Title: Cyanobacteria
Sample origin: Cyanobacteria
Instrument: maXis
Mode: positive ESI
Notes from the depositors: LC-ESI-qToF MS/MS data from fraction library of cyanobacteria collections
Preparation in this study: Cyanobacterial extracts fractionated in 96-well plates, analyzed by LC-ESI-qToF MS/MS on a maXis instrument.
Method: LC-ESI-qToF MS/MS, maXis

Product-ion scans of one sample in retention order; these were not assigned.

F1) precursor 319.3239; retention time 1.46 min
Ion m/z	162.9710	164.9727	165.0722	166.9596	167.9150	178.9162	180.9815	182.9829	198.9900	207.7827	212.8917	227.8452	238.0326	240.9857	241.9834	242.9789	258.9958	279.2318
rel_int	100	8	8	7	7	7	19	7	6	8	6	8	9	83	6	15	5	9

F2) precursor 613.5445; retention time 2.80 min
Ion m/z	222.9178	225.2148	241.0047	267.1201	279.8902	394.8461	408.8575	425.1584	430.8611	430.8941	438.9171	464.8320	467.8792	471.9650	474.1207	476.9678	494.9776	497.8599	500.0917	502.8639	516.8036	517.8113	524.5148	530.2921	537.9644	561.7221	564.1492	611.3456
rel_int	64	77	62	78	59	59	64	61	70	67	59	75	100	65	77	72	61	65	72	67	61	70	71	65	70	70	68	74

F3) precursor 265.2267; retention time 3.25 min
Ion m/z	55.9566	123.0819	125.0215	137.0545	139.1102	149.0930	156.9959	162.9829	163.1143	164.0866	177.0470	183.0798	190.9754	195.0717	203.1008	205.0121	207.0989	207.1445	215.0839	216.0863	218.1244	219.1022	224.0845	244.9730	247.1365	260.9084	263.1224	263.1620
rel_int	20	25	16	15	15	15	16	16	15	17	15	17	16	16	34	16	17	18	19	24	17	16	16	19	18	15	100	20

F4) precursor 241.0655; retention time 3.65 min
Ion m/z	93.0685	95.0838	100.0711	146.0079	154.0469	156.0891	162.9714	163.9741	164.9363	164.9666	165.9731	168.8211	180.9835	181.1188	182.9771	183.0821	184.0285	196.0804	197.0458	201.1826	203.1006	204.1832	220.9691	221.1544	223.0454	229.0901	229.9554	238.9757
rel_int	6	5	5	7	6	6	100	6	5	6	5	6	19	5	6	7	6	7	5	6	30	6	6	5	6	7	6	10

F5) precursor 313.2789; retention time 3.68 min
Ion m/z	74.0068	133.9223	139.0702	149.0588	181.0119	202.9765	203.0077	207.0430	208.9172	210.8780	228.1424	230.1455	231.1661	233.1147	240.1065	247.1299	254.0294	256.7552	261.2329	263.9937	271.2673	273.8796	277.9308	281.0936	282.0688	285.1457	293.1153	297.2150
rel_int	43	44	41	50	45	43	57	42	49	41	46	43	46	100	42	80	44	56	51	53	55	45	45	50	42	41	42	54

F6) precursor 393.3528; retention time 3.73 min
Ion m/z	99.0405	135.0508	138.8565	159.0898	165.0462	172.9630	183.1029	205.0785	207.1086	223.1287	247.1278	248.1382	255.2741	262.1083	293.1403	296.8785	306.1714	313.1818	317.2040	319.1759	345.1698	349.1790	374.2109	375.2168	376.2133	377.2692	391.2072	391.2710
rel_int	34	32	34	39	34	32	32	69	33	32	33	31	38	34	35	38	31	34	47	47	64	39	32	62	43	40	100	38

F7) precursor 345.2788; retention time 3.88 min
Ion m/z	124.0842	129.0005	145.0982	191.0690	195.9499	199.1248	209.1477	212.9295	218.0715	219.0573	227.1398	237.1584	244.9357	254.0424	255.0872	256.2137	263.1249	265.0072	265.1418	273.1525	276.1044	285.1427	293.0748	300.0287	300.8878	308.1708	343.1295	343.1846
rel_int	49	43	100	47	53	43	46	49	47	49	48	47	44	44	51	52	61	56	47	43	49	49	57	57	61	52	47	89

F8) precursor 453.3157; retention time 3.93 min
Ion m/z	65.9293	140.0649	149.1124	155.8931	161.0466	164.2141	208.9721	215.0664	234.1154	234.8956	266.8636	281.1139	298.8783	305.0656	313.1731	329.7830	336.9050	337.9104	349.8941	366.1921	369.8460	370.0719	371.9234	376.8179	387.9287	413.2685	415.2128	417.2796
rel_int	65	87	91	76	80	78	76	95	69	87	100	65	96	75	65	85	76	91	85	64	84	71	67	65	67	75	93	76

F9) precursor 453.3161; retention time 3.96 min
Ion m/z	152.9399	189.0429	205.1514	220.0241	222.1103	240.9923	255.0645	275.1458	311.1086	323.9247	344.1470	358.4370	358.8629	359.2513	367.9991	371.2285	373.1891	373.2445	375.2105	383.2229	391.1925	400.6930	402.8633	413.2801	416.2471	434.3217	450.2304	451.4095
rel_int	77	80	71	73	100	94	79	88	77	73	80	89	79	85	76	77	74	76	73	79	86	83	77	89	95	92	77	89

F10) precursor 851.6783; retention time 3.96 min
Ion m/z	107.9659	158.9644	217.0818	263.1116	298.7300	305.1816	338.7483	356.2098	387.1681	432.1386	434.5333	437.1904	438.1964	439.1892	501.3610	504.8430	556.7097	657.3014	672.0944	697.0050	723.9906	726.9604	736.7164	738.1108	742.2260	756.7245	771.7117	808.9902
rel_int	5	5	4	5	4	5	4	5	4	5	4	100	12	17	6	4	4	5	4	4	5	6	4	4	6	4	5	6

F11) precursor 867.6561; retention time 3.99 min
Ion m/z	227.9204	344.3951	345.1601	378.8724	433.0046	436.5278	437.1871	438.2045	439.2516	453.1683	453.3618	453.6585	454.1702	454.2531	455.1695	456.1626	506.7732	596.7291	611.0296	631.7220	679.2194	682.9592	729.1582	733.0113	753.2261	774.0482	785.8762	802.8670
rel_int	6	4	4	4	5	4	8	4	4	100	5	4	33	6	17	4	4	4	4	6	4	4	4	4	5	5	4	4

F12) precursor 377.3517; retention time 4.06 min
Ion m/z	109.0251	129.0498	131.0858	143.0766	152.9520	177.0610	184.1256	212.9230	223.1463	224.1703	229.1321	230.9553	232.2122	237.0871	259.9954	263.1047	267.1700	273.1648	275.1816	280.1928	280.9061	280.9429	281.9346	299.1493	321.9071	337.9423	375.1729	375.2123
rel_int	8	9	7	11	7	8	9	7	13	7	8	9	8	9	8	7	8	8	9	8	13	8	11	7	7	8	9	100
